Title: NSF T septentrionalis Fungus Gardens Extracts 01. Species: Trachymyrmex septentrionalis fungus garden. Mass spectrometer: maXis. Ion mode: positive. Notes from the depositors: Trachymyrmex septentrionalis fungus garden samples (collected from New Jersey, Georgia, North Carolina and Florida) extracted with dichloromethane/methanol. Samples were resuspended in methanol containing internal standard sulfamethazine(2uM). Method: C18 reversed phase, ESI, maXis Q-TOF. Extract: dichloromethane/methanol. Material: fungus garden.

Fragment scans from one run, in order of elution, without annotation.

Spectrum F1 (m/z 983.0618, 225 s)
281.077(15%)
364.985(14%)
420.906(12%)
504.040(16%)
523.927(13%)
555.730(11%)
594.788(12%)
608.754(11%)
618.164(11%)
709.660(11%)
723.354(12%)
739.000(12%)
777.895(11%)
792.978(14%)
813.672(13%)
922.008(100%)
922.466(10%)
923.033(16%)
924.012(17%)
943.990(10%)
955.957(19%)
980.080(14%)

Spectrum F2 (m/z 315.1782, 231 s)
189.128(10%)
198.946(8%)
214.996(10%)
219.012(8%)
223.013(11%)
239.219(10%)
252.206(11%)
254.210(100%)
255.038(6%)
256.227(69%)
257.234(11%)
258.993(6%)
270.062(16%)
271.060(17%)
281.083(5%)
290.068(11%)
291.037(12%)
293.095(10%)
298.058(6%)
300.193(13%)
313.170(8%)
313.236(6%)

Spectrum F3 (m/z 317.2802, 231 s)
180.982(24%)
197.145(21%)
207.115(7%)
215.179(13%)
222.849(10%)
234.867(11%)
238.211(28%)
254.209(78%)
255.213(40%)
256.225(100%)
257.211(16%)
257.241(16%)
260.053(5%)
261.108(10%)
309.038(15%)

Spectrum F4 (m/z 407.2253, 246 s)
165.007(12%)
177.091(71%)
191.135(12%)
193.120(14%)
205.022(15%)
207.099(100%)
208.092(16%)
239.129(12%)
244.119(11%)
245.106(10%)
253.136(27%)
259.961(21%)
272.905(17%)
275.152(16%)
282.167(19%)
283.149(19%)
283.174(16%)
284.156(14%)
316.155(9%)
327.043(9%)
346.203(12%)
367.181(10%)

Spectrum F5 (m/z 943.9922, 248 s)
414.164(15%)
485.277(11%)
608.772(10%)
610.229(6%)
626.644(6%)
630.966(7%)
640.697(7%)
654.741(8%)
688.024(13%)
703.005(9%)
709.361(9%)
712.902(7%)
732.075(7%)
733.328(8%)
756.855(10%)
782.771(11%)
797.077(9%)
798.119(9%)
879.017(11%)
902.023(10%)
910.273(6%)
943.995(100%)

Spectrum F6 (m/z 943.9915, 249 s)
255.056(13%)
295.159(16%)
396.820(13%)
436.969(17%)
490.741(11%)
525.114(9%)
557.297(13%)
598.753(10%)
616.890(11%)
627.020(14%)
679.880(16%)
704.893(10%)
717.748(10%)
738.919(11%)
742.948(10%)
775.101(11%)
780.989(16%)
815.164(15%)
835.152(10%)
850.755(12%)
891.216(9%)
943.981(100%)

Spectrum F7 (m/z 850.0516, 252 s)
310.189(9%)
312.951(10%)
313.268(9%)
384.910(14%)
389.128(8%)
408.002(10%)
438.656(10%)
489.454(8%)
502.984(8%)
566.681(9%)
572.521(10%)
573.362(9%)
578.956(8%)
610.839(11%)
629.901(9%)
669.338(7%)
684.987(8%)
697.734(7%)
712.881(11%)
722.085(9%)
791.791(8%)
807.992(100%)

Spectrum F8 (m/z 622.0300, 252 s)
191.957(13%)
208.102(13%)
216.120(10%)
239.125(10%)
275.002(10%)
295.104(11%)
326.889(10%)
354.960(12%)
390.967(11%)
404.940(16%)
427.087(17%)
430.435(10%)
438.914(10%)
441.473(14%)
460.155(10%)
470.985(12%)
476.941(10%)
504.946(15%)
511.033(15%)
540.004(19%)
558.016(13%)
622.032(100%)

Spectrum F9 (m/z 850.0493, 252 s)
231.093(14%)
296.192(13%)
524.048(11%)
531.251(19%)
608.201(9%)
616.843(11%)
617.183(19%)
634.135(10%)
649.853(9%)
686.937(13%)
693.038(12%)
700.820(10%)
732.359(10%)
736.853(9%)
754.189(9%)
754.362(12%)
789.989(10%)
793.231(12%)
808.005(100%)
808.115(12%)
809.006(25%)
850.052(12%)

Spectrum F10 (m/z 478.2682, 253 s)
193.119(8%)
238.094(14%)
242.016(9%)
255.137(11%)
263.113(12%)
285.970(13%)
297.168(11%)
314.024(11%)
343.129(20%)
344.143(12%)
346.098(13%)
350.867(14%)
353.111(7%)
363.037(11%)
368.886(10%)
371.086(16%)
379.830(11%)
405.088(12%)
412.155(8%)
450.266(8%)
475.252(9%)
478.264(100%)

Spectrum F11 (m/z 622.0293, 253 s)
177.089(18%)
207.095(21%)
224.127(17%)
225.111(14%)
337.098(16%)
353.014(12%)
354.798(13%)
357.095(15%)
362.080(15%)
369.945(13%)
371.886(12%)
393.971(12%)
428.661(14%)
440.909(14%)
457.964(14%)
492.019(14%)
494.109(13%)
498.972(13%)
526.284(15%)
540.016(21%)
592.665(13%)
622.025(100%)

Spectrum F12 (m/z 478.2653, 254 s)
209.170(14%)
241.095(7%)
244.106(13%)
253.126(22%)
255.097(22%)
278.914(16%)
320.902(19%)
325.116(7%)
338.962(12%)
339.215(12%)
343.121(13%)
355.202(13%)
356.047(12%)
357.021(8%)
359.177(12%)
371.246(17%)
381.189(13%)
405.207(6%)
418.225(13%)
476.251(18%)
476.276(19%)
478.270(100%)

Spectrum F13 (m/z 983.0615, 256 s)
374.933(15%)
500.830(13%)
530.012(11%)
567.833(12%)
600.019(13%)
630.985(15%)
670.339(16%)
678.943(16%)
700.605(13%)
701.832(13%)
720.336(15%)
739.776(12%)
794.848(11%)
796.812(14%)
815.249(13%)
820.878(12%)
831.001(13%)
850.340(12%)
853.157(11%)
921.999(100%)
923.065(11%)
980.017(14%)

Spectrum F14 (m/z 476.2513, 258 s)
186.125(11%)
214.994(12%)
230.104(12%)
235.055(12%)
243.114(17%)
262.968(19%)
264.019(15%)
265.051(13%)
283.072(13%)
297.899(19%)
337.082(14%)
337.200(19%)
346.048(14%)
361.919(12%)
362.108(14%)
380.892(13%)
409.998(17%)
417.235(14%)
418.223(26%)
441.092(18%)
446.298(12%)
476.257(100%)

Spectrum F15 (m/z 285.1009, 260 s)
201.825(11%)
207.032(10%)
207.067(58%)
222.973(5%)
223.063(11%)
225.079(45%)
226.078(9%)
242.062(9%)
249.082(16%)
254.208(9%)
267.088(12%)
285.100(100%)

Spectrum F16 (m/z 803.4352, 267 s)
281.145(14%)
299.944(15%)
313.954(18%)
316.081(12%)
374.821(17%)
411.141(13%)
413.215(100%)
414.212(12%)
416.973(14%)
420.358(21%)
427.192(15%)
471.130(12%)
479.137(17%)
497.065(14%)
524.006(14%)
550.924(22%)
596.985(21%)
640.301(13%)
662.157(20%)
702.925(12%)
714.217(15%)
734.060(14%)

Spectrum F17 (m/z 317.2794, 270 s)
169.160(5%)
197.058(11%)
207.078(12%)
207.103(17%)
210.065(12%)
212.199(9%)
213.091(39%)
225.121(15%)
238.217(100%)
239.215(17%)
240.221(12%)
254.214(19%)
255.235(16%)
256.227(47%)
257.102(18%)
257.233(21%)
258.232(19%)
301.114(15%)
311.234(7%)

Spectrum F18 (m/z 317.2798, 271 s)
175.112(8%)
176.061(11%)
207.101(11%)
208.087(10%)
210.068(6%)
210.136(7%)
210.185(7%)
212.202(16%)
225.086(7%)
236.193(6%)
237.118(7%)
238.215(100%)
239.217(9%)
254.199(7%)
256.227(38%)
257.228(45%)
266.245(17%)
277.132(7%)
280.837(8%)
283.071(7%)
300.192(10%)
314.878(11%)

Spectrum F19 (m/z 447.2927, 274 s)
171.044(7%)
189.055(14%)
218.161(11%)
223.153(14%)
225.118(9%)
249.068(8%)
266.999(12%)
272.978(11%)
290.942(6%)
295.210(9%)
321.053(11%)
321.163(10%)
324.193(7%)
336.369(4%)
339.219(5%)
342.050(8%)
345.891(13%)
354.863(9%)
429.023(13%)
430.251(7%)
445.237(6%)
447.292(100%)

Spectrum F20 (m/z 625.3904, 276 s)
181.136(23%)
186.137(19%)
209.130(100%)
265.152(35%)
277.928(26%)
292.167(35%)
310.173(51%)
311.175(26%)
322.214(58%)
324.211(21%)
393.252(33%)
395.250(21%)
406.259(28%)
449.270(22%)
467.312(20%)
476.299(19%)
476.327(19%)
477.986(25%)
506.232(20%)
531.060(19%)
622.033(56%)
623.037(36%)

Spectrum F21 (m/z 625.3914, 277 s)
203.146(19%)
209.129(100%)
255.213(17%)
265.164(21%)
266.147(17%)
282.182(48%)
310.177(27%)
322.209(43%)
323.214(22%)
363.210(15%)
378.244(28%)
393.250(15%)
423.248(20%)
449.279(26%)
455.774(20%)
476.006(17%)
476.281(55%)
477.291(37%)
494.309(16%)
589.386(48%)
622.025(21%)
623.034(16%)

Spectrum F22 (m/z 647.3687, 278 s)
188.134(15%)
191.101(9%)
209.120(29%)
210.123(13%)
219.134(10%)
220.926(11%)
283.029(9%)
312.947(7%)
394.386(15%)
465.098(8%)
492.824(14%)
495.985(8%)
508.044(14%)
523.173(8%)
528.980(8%)
540.966(8%)
552.149(13%)
567.247(10%)
571.092(8%)
626.312(8%)
636.852(8%)
647.373(100%)

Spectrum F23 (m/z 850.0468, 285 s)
241.143(8%)
287.057(11%)
317.231(8%)
355.178(8%)
399.205(15%)
438.257(11%)
467.900(11%)
492.081(11%)
502.922(9%)
510.058(9%)
512.923(9%)
536.835(7%)
558.593(18%)
566.908(12%)
574.949(11%)
626.021(12%)
661.946(8%)
742.120(11%)
808.001(100%)
808.086(10%)
808.999(26%)
817.365(8%)

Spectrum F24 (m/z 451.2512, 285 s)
177.089(75%)
178.095(11%)
179.089(9%)
207.099(100%)
208.110(8%)
219.180(10%)
223.125(9%)
225.097(8%)
245.109(10%)
253.141(7%)
269.096(7%)
299.941(9%)
303.235(7%)
325.215(13%)
326.047(8%)
326.897(10%)
329.192(7%)
339.211(8%)
342.216(9%)
361.129(10%)
373.993(9%)
389.091(9%)

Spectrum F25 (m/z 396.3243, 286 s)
175.016(14%)
182.074(11%)
245.156(9%)
249.118(11%)
277.856(10%)
282.133(16%)
285.108(8%)
299.954(14%)
304.929(9%)
316.866(13%)
331.206(12%)
332.145(7%)
334.139(5%)
338.153(18%)
345.102(11%)
351.188(6%)
359.161(15%)
377.180(19%)
383.173(11%)
391.752(4%)
396.326(100%)

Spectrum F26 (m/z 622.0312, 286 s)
202.971(10%)
209.130(32%)
215.135(12%)
289.940(16%)
322.213(41%)
335.231(12%)
348.036(10%)
388.968(11%)
411.450(11%)
436.972(10%)
456.727(11%)
466.937(10%)
477.978(15%)
504.879(10%)
507.193(11%)
512.225(12%)
540.004(14%)
540.051(13%)
564.036(10%)
565.868(13%)
568.300(11%)
622.028(100%)

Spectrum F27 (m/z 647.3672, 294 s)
177.088(23%)
195.103(9%)
206.840(5%)
207.098(15%)
225.109(5%)
278.952(5%)
283.150(7%)
313.191(7%)
334.176(5%)
339.983(5%)
373.153(5%)
416.143(6%)
418.943(5%)
423.139(6%)
424.961(5%)
453.090(5%)
470.185(6%)
490.909(5%)
492.787(6%)
529.170(5%)
603.335(6%)
647.372(100%)

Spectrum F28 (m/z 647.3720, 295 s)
184.077(4%)
207.098(19%)
225.112(10%)
253.146(5%)
283.148(6%)
284.163(4%)
354.034(4%)
359.123(4%)
365.071(4%)
376.198(4%)
379.100(3%)
392.059(5%)
393.066(4%)
403.230(5%)
411.457(5%)
413.129(4%)
493.127(4%)
496.930(4%)
539.952(5%)
551.239(4%)
603.338(9%)
647.373(100%)

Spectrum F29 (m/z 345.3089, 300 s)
183.029(15%)
207.977(9%)
209.190(9%)
225.202(12%)
255.927(7%)
260.979(8%)
266.249(100%)
267.248(46%)
269.253(13%)
282.244(63%)
283.240(9%)
284.263(28%)
285.287(8%)
286.945(8%)
302.046(9%)
311.041(6%)

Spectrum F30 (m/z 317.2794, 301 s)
203.114(8%)
207.099(7%)
212.195(6%)
213.098(8%)
235.098(11%)
238.212(28%)
243.055(13%)
244.103(8%)
256.226(100%)
256.265(7%)
257.229(24%)
266.868(14%)
272.202(12%)
273.141(11%)

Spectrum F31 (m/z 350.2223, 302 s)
189.995(10%)
210.065(6%)
219.174(8%)
224.038(15%)
244.088(10%)
255.219(9%)
256.232(9%)
259.068(7%)
259.858(3%)
261.187(7%)
262.121(14%)
262.879(11%)
293.175(6%)
313.203(7%)
329.130(6%)
332.215(7%)
348.180(7%)
350.221(100%)

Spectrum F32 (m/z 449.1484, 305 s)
175.012(19%)
227.047(10%)
228.045(6%)
245.101(5%)
256.909(5%)
260.055(5%)
262.125(4%)
274.926(6%)
307.012(4%)
317.144(4%)
318.942(4%)
327.099(4%)
334.952(5%)
337.024(100%)
338.031(14%)
339.038(8%)
341.208(4%)
393.087(53%)
393.150(6%)
394.092(12%)
412.077(5%)
447.289(5%)

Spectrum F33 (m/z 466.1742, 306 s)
190.950(15%)
204.107(21%)
212.868(11%)
221.021(16%)
253.005(18%)
279.048(11%)
280.959(20%)
300.061(16%)
304.116(14%)
305.912(16%)
311.054(15%)
320.119(10%)
331.133(10%)
337.023(100%)
338.019(15%)
347.173(12%)
393.091(83%)
394.099(11%)
394.995(14%)
408.214(17%)
413.286(13%)
462.988(10%)

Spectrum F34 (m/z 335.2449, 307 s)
179.030(13%)
184.119(6%)
197.133(6%)
224.125(8%)
232.969(9%)
235.895(6%)
238.216(100%)
239.214(30%)
253.190(10%)
263.077(7%)
275.192(8%)
310.921(4%)
320.899(9%)

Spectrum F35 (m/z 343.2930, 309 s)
197.185(10%)
203.974(6%)
231.058(9%)
240.248(11%)
260.113(11%)
264.233(6%)
266.243(5%)
279.254(9%)
282.245(100%)
283.194(6%)
283.245(25%)
284.260(7%)
291.118(8%)
304.952(9%)
311.184(9%)
327.184(5%)
333.168(7%)
341.242(6%)

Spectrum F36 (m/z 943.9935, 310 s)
203.050(48%)
321.183(52%)
392.215(44%)
423.877(100%)
461.105(80%)
465.201(45%)
574.946(56%)
606.217(64%)
642.847(48%)
670.718(58%)
675.394(46%)
698.947(60%)
699.237(71%)
711.838(44%)
737.146(67%)
762.759(49%)
766.983(50%)
773.051(61%)
780.968(61%)
828.769(50%)
901.017(45%)
938.044(54%)

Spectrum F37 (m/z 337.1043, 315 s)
194.875(7%)
202.105(7%)
209.123(9%)
238.216(100%)
239.218(12%)
251.060(8%)
256.274(12%)
262.025(4%)
272.216(13%)
274.194(8%)
275.193(9%)
285.175(4%)
290.231(8%)
303.130(17%)
308.902(7%)
309.178(9%)
318.199(8%)
322.276(7%)
335.188(10%)

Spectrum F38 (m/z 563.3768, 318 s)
173.080(17%)
269.077(20%)
290.873(12%)
295.045(12%)
298.985(14%)
299.190(13%)
302.851(14%)
347.113(14%)
370.820(19%)
376.878(14%)
397.370(14%)
399.028(28%)
409.155(17%)
418.093(15%)
421.095(14%)
426.936(14%)
434.818(16%)
461.079(13%)
506.163(14%)
550.613(13%)
552.192(13%)
563.381(100%)

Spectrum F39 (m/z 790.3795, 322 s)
174.104(6%)
263.104(4%)
267.120(19%)
268.126(12%)
289.119(4%)
335.052(4%)
341.158(5%)
361.167(4%)
369.195(5%)
371.172(4%)
387.178(56%)
388.189(6%)
409.160(100%)
425.113(4%)
461.144(4%)
514.450(5%)
558.834(5%)
559.362(5%)
593.008(4%)
597.028(4%)
615.183(5%)
744.552(4%)

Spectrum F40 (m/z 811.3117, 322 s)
241.007(8%)
274.883(7%)
278.051(9%)
409.163(54%)
425.134(100%)
426.145(53%)
427.140(28%)
440.962(9%)
503.088(7%)
518.217(7%)
532.273(7%)
595.158(11%)
596.955(8%)
636.032(8%)
652.961(7%)
672.966(8%)
680.861(7%)
707.039(9%)
722.589(7%)
723.009(8%)
733.664(7%)
755.257(10%)

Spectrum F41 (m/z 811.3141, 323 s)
214.115(11%)
281.951(8%)
297.193(10%)
409.151(10%)
425.134(100%)
426.147(31%)
427.140(14%)
428.135(13%)
429.136(10%)
463.912(9%)
476.549(8%)
486.061(12%)
521.088(8%)
544.236(8%)
576.425(9%)
581.278(12%)
592.971(9%)
678.253(8%)
691.258(10%)
755.376(12%)
784.975(12%)
809.403(9%)

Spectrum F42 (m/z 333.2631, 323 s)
168.856(7%)
213.045(5%)
234.924(12%)
238.208(13%)
240.233(100%)
241.237(24%)
242.241(11%)
244.171(10%)
250.130(7%)
253.194(8%)
259.172(11%)
263.960(16%)
272.149(9%)
296.194(9%)
306.197(12%)
314.946(11%)

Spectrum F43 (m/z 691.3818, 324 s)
177.090(71%)
193.086(12%)
207.098(100%)
209.120(13%)
239.124(16%)
269.130(12%)
283.146(76%)
283.272(16%)
300.192(17%)
313.287(16%)
316.173(17%)
359.203(27%)
374.135(17%)
404.933(13%)
409.160(86%)
455.040(14%)
518.734(18%)
571.001(14%)
593.050(14%)
597.322(23%)
598.209(12%)
610.914(12%)

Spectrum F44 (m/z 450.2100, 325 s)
188.145(39%)
207.103(13%)
217.918(13%)
239.143(17%)
245.106(14%)
259.873(13%)
268.987(12%)
277.109(16%)
298.989(13%)
322.909(14%)
330.168(27%)
331.075(13%)
334.227(16%)
344.949(12%)
356.835(12%)
382.078(12%)
390.192(100%)
391.190(20%)
404.998(15%)
435.122(14%)
447.301(16%)
448.288(17%)

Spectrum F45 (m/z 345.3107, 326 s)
177.089(16%)
202.110(6%)
222.182(11%)
239.990(6%)
243.844(8%)
266.250(66%)
267.261(9%)
269.221(5%)
284.259(100%)
285.262(9%)
314.950(8%)
315.118(6%)
343.203(9%)

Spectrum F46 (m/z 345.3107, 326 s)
179.085(10%)
209.192(16%)
214.875(14%)
221.100(7%)
230.093(10%)
238.211(15%)
239.013(10%)
240.234(8%)
244.116(9%)
261.096(8%)
266.250(48%)
266.947(9%)
267.254(16%)
282.240(10%)
284.116(12%)
284.257(100%)
285.258(43%)
286.274(17%)
297.219(8%)
315.190(11%)
324.172(9%)
326.153(10%)

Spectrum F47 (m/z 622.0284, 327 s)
304.812(11%)
335.225(13%)
345.213(11%)
374.985(10%)
402.065(13%)
406.966(10%)
468.015(23%)
473.138(9%)
475.491(12%)
484.828(14%)
486.950(15%)
500.313(10%)
504.151(19%)
505.202(10%)
518.136(13%)
540.008(22%)
558.035(13%)
561.046(14%)
562.250(13%)
564.831(10%)
599.212(10%)
622.029(100%)

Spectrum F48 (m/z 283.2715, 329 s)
205.074(15%)
207.052(15%)
224.057(19%)
240.231(100%)
241.231(17%)
254.244(27%)
255.000(5%)
255.257(15%)
261.141(17%)
272.921(16%)

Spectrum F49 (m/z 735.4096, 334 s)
184.072(17%)
195.121(19%)
207.099(100%)
208.104(28%)
283.150(42%)
284.155(17%)
311.029(16%)
327.212(15%)
329.189(16%)
443.391(15%)
474.377(53%)
486.727(15%)
486.851(15%)
498.383(19%)
521.290(16%)
528.708(15%)
536.647(16%)
555.256(23%)
587.279(18%)
644.828(20%)
699.045(16%)
715.166(19%)

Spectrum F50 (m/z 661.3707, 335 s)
177.090(85%)
178.093(3%)
207.099(100%)
208.103(10%)
237.072(5%)
239.123(5%)
253.143(11%)
283.152(54%)
284.144(7%)
301.182(3%)
316.181(4%)
334.855(3%)
454.761(4%)
480.984(4%)
510.122(3%)
510.281(4%)
525.295(3%)
540.322(4%)
564.990(3%)
615.007(3%)
623.087(5%)
643.279(4%)

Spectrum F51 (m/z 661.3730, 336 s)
177.088(37%)
207.099(100%)
208.104(24%)
222.146(4%)
225.110(4%)
239.129(6%)
247.092(7%)
253.138(15%)
259.009(6%)
283.149(59%)
284.158(11%)
285.149(4%)
299.010(5%)
302.165(5%)
355.387(5%)
363.885(6%)
410.884(4%)
429.211(5%)
443.041(5%)
447.120(5%)
463.475(5%)
536.276(6%)

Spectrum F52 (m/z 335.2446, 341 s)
186.099(6%)
197.081(10%)
222.223(6%)
238.937(8%)
241.239(7%)
256.264(7%)
260.033(8%)
262.135(9%)
265.137(5%)
266.243(12%)
274.193(100%)
274.236(5%)
275.197(17%)
276.189(9%)
276.284(9%)
285.075(6%)
292.179(12%)
296.978(8%)
297.295(9%)
301.142(5%)
319.188(8%)
320.112(6%)

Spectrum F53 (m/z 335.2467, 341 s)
211.187(7%)
227.174(7%)
228.933(5%)
238.215(12%)
251.115(4%)
263.158(5%)
274.192(100%)
275.192(16%)
276.193(28%)

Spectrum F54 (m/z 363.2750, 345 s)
173.075(9%)
191.188(8%)
209.118(8%)
243.026(8%)
261.116(5%)
263.143(7%)
263.959(7%)
266.245(100%)
267.243(11%)
305.214(6%)
316.122(6%)
327.299(7%)
337.201(8%)
344.178(8%)
354.874(13%)

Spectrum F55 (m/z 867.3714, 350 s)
314.199(5%)
393.307(7%)
437.199(10%)
438.191(5%)
453.166(100%)
454.166(27%)
455.171(7%)
469.146(5%)
484.474(5%)
507.258(7%)
514.079(6%)
530.185(5%)
592.319(7%)
607.054(5%)
608.514(5%)
619.148(5%)
626.004(5%)
698.058(6%)
752.854(5%)
827.219(6%)
827.504(6%)
867.360(8%)

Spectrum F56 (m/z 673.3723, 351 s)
177.095(22%)
178.102(16%)
178.879(16%)
184.074(17%)
207.100(100%)
283.153(55%)
314.286(14%)
357.237(18%)
368.291(14%)
395.322(15%)
431.093(14%)
434.892(13%)
437.194(97%)
438.222(15%)
461.165(14%)
471.022(15%)
471.176(13%)
478.059(21%)
526.963(15%)
531.347(15%)
561.083(15%)
575.534(14%)

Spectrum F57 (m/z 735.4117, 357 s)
177.091(19%)
207.100(53%)
208.094(7%)
253.150(8%)
283.151(100%)
283.202(10%)
284.151(16%)
329.197(9%)
359.205(28%)
360.199(7%)
404.210(7%)
407.046(7%)
411.258(13%)
412.260(12%)
424.162(7%)
452.262(7%)
488.241(8%)
508.798(7%)
543.301(7%)
581.298(7%)
652.036(7%)
685.386(9%)

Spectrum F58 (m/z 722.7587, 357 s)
270.186(17%)
312.194(27%)
326.206(55%)
327.210(21%)
380.715(13%)
397.242(11%)
410.730(12%)
411.261(100%)
412.270(22%)
413.260(13%)
437.249(38%)
437.746(14%)
471.270(17%)
479.774(31%)
480.272(21%)
536.260(13%)
536.296(32%)
536.796(21%)
590.296(15%)
617.863(14%)
635.369(19%)
680.425(12%)

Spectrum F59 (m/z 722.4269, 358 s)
227.140(7%)
312.192(28%)
313.197(7%)
326.207(26%)
380.710(17%)
411.259(100%)
412.267(19%)
437.191(8%)
437.243(17%)
470.772(13%)
479.781(33%)
480.288(7%)
581.358(7%)
584.342(7%)
591.305(8%)
614.295(6%)
623.386(8%)
626.336(7%)
635.328(11%)
635.364(14%)
635.875(10%)
689.366(13%)

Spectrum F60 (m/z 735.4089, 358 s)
207.094(29%)
283.148(100%)
312.760(25%)
345.950(20%)
368.183(34%)
387.719(20%)
391.209(22%)
437.265(26%)
502.809(35%)
502.933(25%)
509.283(21%)
512.574(22%)
518.251(31%)
557.197(23%)
561.296(22%)
591.306(20%)
628.853(24%)
642.368(20%)
708.103(20%)
710.070(23%)
718.070(26%)
729.732(24%)
